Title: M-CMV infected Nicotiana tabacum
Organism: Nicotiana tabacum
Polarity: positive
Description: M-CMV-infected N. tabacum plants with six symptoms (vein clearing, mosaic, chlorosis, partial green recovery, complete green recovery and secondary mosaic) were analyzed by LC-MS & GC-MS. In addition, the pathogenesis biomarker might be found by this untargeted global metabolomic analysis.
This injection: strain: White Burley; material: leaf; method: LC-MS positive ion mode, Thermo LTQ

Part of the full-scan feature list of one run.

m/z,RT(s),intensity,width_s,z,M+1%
384.2,317,7.4e4,3,1,24
681.8,317,6.6e4,2,-,-
869.8,317,4.2e4,2,1,56
535.4,317,3.3e4,2,1,51
888.7,317,3.0e4,2,-,-
723.6,317,2.6e4,2,-,-
679.7,317,1.8e4,4,-,-
680.9,317,1.8e4,7,-,-
931.7,317,1.6e4,5,-,-
537.3,317,1.4e4,2,-,-
359.6,318,6.3e4,2,-,-
354.7,318,4.8e4,2,-,-
389.5,318,3.2e4,2,-,-
159.0,318,2.9e4,9,-,-
929.7,318,2.9e4,1,-,-
961.9,318,2.7e4,3,1,76
904.1,318,2.5e4,2,-,-
871.9,318,2.3e4,3,-,-
642.9,318,2.0e4,2,-,-
623.4,318,2.0e4,5,-,-
615.9,318,1.7e4,6,-,-
357.4,318,1.6e4,8,-,-
636.2,318,1.6e4,4,-,-
734.6,318,1.5e4,4,-,-
750.6,318,1.5e4,5,-,-
956.8,318,1.4e4,4,-,-
267.3,318,1.4e4,8,-,-
958.9,318,1.4e4,3,-,-
884.1,318,1.4e4,4,-,-
784.4,318,1.3e4,6,-,-
804.3,318,1.3e4,3,-,-
799.0,318,1.3e4,3,-,-
658.7,318,1.3e4,5,-,-
707.2,318,1.7e4,4,-,-
987.8,318,1.6e4,2,-,-
216.3,318,1.6e4,5,-,-
715.3,318,1.5e4,7,-,-
698.9,318,1.3e4,5,-,-
614.5,319,2.4e4,2,-,-
763.6,319,2.1e4,2,-,-
